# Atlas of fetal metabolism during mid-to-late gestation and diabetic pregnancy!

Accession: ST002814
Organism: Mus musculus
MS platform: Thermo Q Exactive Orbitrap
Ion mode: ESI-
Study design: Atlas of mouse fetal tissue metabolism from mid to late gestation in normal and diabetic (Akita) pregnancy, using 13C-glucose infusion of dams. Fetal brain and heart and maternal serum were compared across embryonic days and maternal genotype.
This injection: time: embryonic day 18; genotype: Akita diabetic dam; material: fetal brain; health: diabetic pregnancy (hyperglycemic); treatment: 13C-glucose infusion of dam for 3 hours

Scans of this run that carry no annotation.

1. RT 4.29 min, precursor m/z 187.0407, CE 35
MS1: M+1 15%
m/z        int
71.0124    2
115.0194   46
187.0406   100

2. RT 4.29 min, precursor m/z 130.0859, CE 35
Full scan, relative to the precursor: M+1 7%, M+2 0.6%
m/z        int
88.0390    2
113.0600   1
130.0859   100

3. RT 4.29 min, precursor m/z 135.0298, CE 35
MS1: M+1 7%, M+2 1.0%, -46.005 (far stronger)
m/z        int
85.0280    3
87.0437    14
92.0240    46
109.9406   2
135.0298   100

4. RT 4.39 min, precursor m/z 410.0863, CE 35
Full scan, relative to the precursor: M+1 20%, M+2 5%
m/z        int
166.0166   100

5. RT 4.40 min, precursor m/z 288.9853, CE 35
m/z        int
89.0230    34
115.0195   37
135.0297   10
154.9462   29
172.9565   17
192.9971   49
211.0075   5
252.9641   9
270.9751   100

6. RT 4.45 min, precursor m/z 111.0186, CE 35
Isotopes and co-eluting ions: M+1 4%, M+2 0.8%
m/z        int
55.9587    1
83.0123    4
90.0262    1
107.0824   1
111.0186   100

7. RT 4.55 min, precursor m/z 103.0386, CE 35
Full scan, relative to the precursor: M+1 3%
m/z        int
57.0332    6
59.0126    9
59.0237    49
60.0077    8
73.0280    100
103.0386   23

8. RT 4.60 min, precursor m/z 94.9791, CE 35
m/z        int
76.9686    100
94.9792    57

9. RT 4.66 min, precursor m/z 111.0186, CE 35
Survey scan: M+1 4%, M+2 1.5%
m/z        int
53.1418    8
60.5706    8
68.9943    100
79.9972    7
96.0081    10

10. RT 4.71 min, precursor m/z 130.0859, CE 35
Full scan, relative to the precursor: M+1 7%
m/z        int
130.0427   2
130.0859   100
130.1229   2

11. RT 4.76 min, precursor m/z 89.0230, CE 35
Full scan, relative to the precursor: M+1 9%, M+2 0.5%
m/z        int
53.0713    1
71.0124    3
87.0074    3
89.0230    100

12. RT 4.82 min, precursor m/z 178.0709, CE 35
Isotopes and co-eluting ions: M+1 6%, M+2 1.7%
m/z        int
60.9917    100
116.0703   6

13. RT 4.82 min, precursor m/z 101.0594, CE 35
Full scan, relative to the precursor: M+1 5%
m/z        int
56.9944    100
60.9917    51
61.9869    7
101.0594   92

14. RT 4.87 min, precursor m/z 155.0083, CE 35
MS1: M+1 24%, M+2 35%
m/z        int
111.0186   100
112.0218   7

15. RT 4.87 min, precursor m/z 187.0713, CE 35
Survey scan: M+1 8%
m/z        int
58.0285    34
101.0705   11
115.0194   33
125.0706   100
127.0499   79
128.0339   14
143.0812   8
145.0605   80
148.0430   6
169.0605   20
187.0709   31

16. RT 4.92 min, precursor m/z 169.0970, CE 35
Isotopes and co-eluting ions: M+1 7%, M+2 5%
m/z        int
71.0123    10
79.9558    6
82.0283    3
94.9795    16
99.0433    3
125.0953   4
127.0499   3
130.0857   7
142.1216   3
169.0970   100

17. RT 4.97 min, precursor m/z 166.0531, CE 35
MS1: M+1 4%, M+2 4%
m/z        int
68.9943    5
79.9559    36
80.9638    3
166.0531   100

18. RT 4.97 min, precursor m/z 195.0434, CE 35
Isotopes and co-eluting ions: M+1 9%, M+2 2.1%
m/z        int
58.0824    1
79.9558    9
80.9637    4
82.8729    1
87.0551    1
94.9793    1
101.9615   1
106.9795   8
116.1163   1
124.0059   3
131.0810   3
176.8940   1
176.9283   4
195.0435   100

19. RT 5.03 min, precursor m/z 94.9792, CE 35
m/z        int
76.9686    100
94.9792    53

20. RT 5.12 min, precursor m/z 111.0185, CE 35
m/z        int
53.0766    5
55.0178    5
83.0124    100
111.0186   46

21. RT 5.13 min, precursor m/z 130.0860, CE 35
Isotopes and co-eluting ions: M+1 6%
m/z        int
86.0592    1
87.0441    1
130.0859   100

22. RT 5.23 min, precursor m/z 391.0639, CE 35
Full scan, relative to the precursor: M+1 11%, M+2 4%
m/z        int
62.9627    17
129.0179   4
199.0366   100

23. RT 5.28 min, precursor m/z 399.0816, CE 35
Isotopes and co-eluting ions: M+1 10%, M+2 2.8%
m/z        int
62.9627    14
199.0366   100

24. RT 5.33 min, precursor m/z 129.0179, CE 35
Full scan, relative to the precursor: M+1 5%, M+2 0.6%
m/z        int
57.0332    50
58.9925    44
67.0175    100
68.9943    44
71.0126    5
83.0124    4
85.0280    21
129.0178   9

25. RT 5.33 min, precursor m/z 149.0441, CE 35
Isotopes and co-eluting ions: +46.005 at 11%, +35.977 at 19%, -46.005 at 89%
m/z        int
79.0476    23
79.9559    68
80.9638    43
106.9796   50
108.0191   100
133.0735   25

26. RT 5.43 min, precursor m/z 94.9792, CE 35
m/z        int
76.9686    100
94.9792    52

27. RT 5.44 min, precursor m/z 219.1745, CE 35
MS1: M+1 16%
m/z        int
219.0909   1
219.1314   1
219.1746   100
219.2486   1
219.2719   1

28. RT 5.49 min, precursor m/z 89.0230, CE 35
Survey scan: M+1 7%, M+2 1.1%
m/z        int
51.9494    7
55.0045    8
59.0124    25
72.9919    6
74.9893    100
75.9606    8

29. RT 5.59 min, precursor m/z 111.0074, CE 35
m/z        int
53.8753    8
56.8472    10
58.6211    9
64.3536    10
68.9943    100
72.9918    23
83.1792    9
103.2800   10

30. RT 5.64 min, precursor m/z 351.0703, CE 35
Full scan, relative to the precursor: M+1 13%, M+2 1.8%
m/z        int
62.9627    26
80.9732    5
199.0366   100

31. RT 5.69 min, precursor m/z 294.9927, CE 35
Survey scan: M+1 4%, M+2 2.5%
m/z        int
83.0123    22
111.0074   94
120.9755   48
129.0179   23
138.9862   89
144.9950   16
155.0144   100
170.9917   5
188.9854   40
189.0018   5
232.9926   52

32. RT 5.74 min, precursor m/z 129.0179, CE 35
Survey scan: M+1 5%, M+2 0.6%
m/z        int
57.0332    44
58.9924    20
67.0175    100
68.9944    19
83.0126    4
85.0281    16
129.0177   16

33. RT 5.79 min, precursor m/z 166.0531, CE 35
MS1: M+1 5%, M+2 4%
m/z        int
68.9944    4
79.9559    36
80.9637    3
166.0531   100

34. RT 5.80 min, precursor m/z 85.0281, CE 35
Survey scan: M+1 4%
m/z        int
55.0173    22
57.0332    23
71.0587    19
71.9915    17
85.0282    100

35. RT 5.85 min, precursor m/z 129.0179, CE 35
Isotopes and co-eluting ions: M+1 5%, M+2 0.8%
m/z        int
67.0175    4
68.9823    4
70.0284    21
72.0075    8
75.0076    5
84.0079    4
84.9297    4
86.0233    5
87.0437    13
88.0390    100
102.0180   23

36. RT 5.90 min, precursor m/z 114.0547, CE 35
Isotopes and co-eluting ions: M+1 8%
m/z        int
66.0334    1
71.0126    1
86.0234    1
114.0547   100

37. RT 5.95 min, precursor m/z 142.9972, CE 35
m/z        int
56.9944    100
70.0284    20
71.0125    63
74.0233    69
83.0488    21
84.0442    35
87.0076    22
88.0389    39
98.0230    24
100.9843   19
101.0593   27
103.0498   35
115.0026   27
116.0339   36

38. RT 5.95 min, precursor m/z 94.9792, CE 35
m/z        int
76.9686    100
94.9792    49

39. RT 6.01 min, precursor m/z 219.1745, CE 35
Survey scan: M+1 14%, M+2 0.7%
m/z        int
219.1306   1
219.1746   100
219.2088   1
219.2590   1

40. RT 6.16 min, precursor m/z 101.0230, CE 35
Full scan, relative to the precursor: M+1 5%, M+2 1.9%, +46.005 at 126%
m/z        int
56.9944    100
60.9917    57
71.0124    4
99.0412    5

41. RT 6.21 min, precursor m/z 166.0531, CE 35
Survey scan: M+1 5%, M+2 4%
m/z        int
68.9943    6
79.9559    36
80.9638    4
124.0059   2
124.0140   2
166.0530   100

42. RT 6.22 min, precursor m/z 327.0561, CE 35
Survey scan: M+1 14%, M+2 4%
m/z        int
75.0073    14
135.0285   100
166.0530   5

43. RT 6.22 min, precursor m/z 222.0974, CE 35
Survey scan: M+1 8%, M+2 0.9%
m/z        int
57.0332    9
59.0124    10
59.9839    10
60.9917    100
71.0124    13
73.0281    38
83.0125    5
84.0442    5
87.0074    5
101.0230   33
130.0495   9

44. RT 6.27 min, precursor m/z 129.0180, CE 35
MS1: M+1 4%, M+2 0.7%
m/z        int
57.0332    46
58.9925    29
67.0175    100
68.9943    32
71.0125    5
83.0123    9
85.0279    20
129.0177   11

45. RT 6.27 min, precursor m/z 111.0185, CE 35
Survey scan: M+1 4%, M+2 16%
m/z        int
55.0175    9
71.0125    6
83.0124    100
111.0186   77

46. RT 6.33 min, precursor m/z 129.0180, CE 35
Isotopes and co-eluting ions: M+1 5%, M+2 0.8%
m/z        int
56.9066    5
59.0125    5
70.0284    26
71.0125    7
72.9916    17
85.0280    7
86.0236    12
87.0437    21
88.0390    64
114.0183   100

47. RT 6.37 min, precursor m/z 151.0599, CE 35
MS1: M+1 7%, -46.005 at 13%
m/z        int
58.9311    13
65.9624    15
71.0124    79
72.9333    13
78.9477    15
78.9575    100
108.9332   18
115.8447   16

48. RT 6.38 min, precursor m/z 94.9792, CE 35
m/z        int
76.9686    100
94.9791    50

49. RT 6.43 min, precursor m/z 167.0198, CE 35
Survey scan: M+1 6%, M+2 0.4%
m/z        int
68.9943    5
69.0079    3
96.0189    8
124.0138   56
142.0246   2
167.0198   100

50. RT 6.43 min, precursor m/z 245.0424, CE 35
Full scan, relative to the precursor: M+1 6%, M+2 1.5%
m/z        int
78.9576    36
152.9945   100
171.0051   47
245.0424   50

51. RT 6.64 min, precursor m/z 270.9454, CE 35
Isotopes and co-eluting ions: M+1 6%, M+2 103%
m/z        int
78.9174    100

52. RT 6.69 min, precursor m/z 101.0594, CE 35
m/z        int
57.0331    39
59.0124    53
59.0236    20
60.0077    100
71.0902    6

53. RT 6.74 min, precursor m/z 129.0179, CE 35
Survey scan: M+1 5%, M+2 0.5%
m/z        int
57.0332    45
58.9924    53
67.0175    100
68.9943    45
71.0125    4
83.0124    10
85.0281    31
129.0179   11

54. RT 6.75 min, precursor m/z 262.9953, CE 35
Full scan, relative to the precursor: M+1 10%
m/z        int
78.9175    8
80.9154    100

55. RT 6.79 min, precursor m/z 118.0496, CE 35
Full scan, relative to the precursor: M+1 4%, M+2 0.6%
m/z        int
72.0077    92
74.0233    100
118.0495   38

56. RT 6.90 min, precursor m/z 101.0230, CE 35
m/z        int
55.0175    6
56.9944    100
60.9917    58
71.0125    7
83.0123    4
99.0410    5
101.0229   5

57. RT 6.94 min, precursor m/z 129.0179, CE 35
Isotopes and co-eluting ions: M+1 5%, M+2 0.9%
m/z        int
59.0127    19
60.9643    15
67.0174    20
71.0123    19
73.0279    24
74.0234    86
85.0281    100
85.0390    22
87.0440    91
87.0549    70
88.0393    21
89.0425    24
113.0229   30
119.1254   17

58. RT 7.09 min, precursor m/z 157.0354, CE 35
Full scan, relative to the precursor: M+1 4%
m/z        int
71.0236    13
97.0028    100
113.0597   17
114.0295   84
140.0085   7
157.0358   6

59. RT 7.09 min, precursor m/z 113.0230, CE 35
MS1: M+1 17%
m/z        int
71.0124    100
87.0075    5

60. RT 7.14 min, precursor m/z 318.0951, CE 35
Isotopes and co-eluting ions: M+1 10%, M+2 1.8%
m/z        int
60.9917    23
78.9576    47
96.9681    9
122.9839   5
124.9995   36
152.9946   24
167.0101   5
171.0051   100
181.0259   5
182.0574   13
197.0209   28
226.0478   10
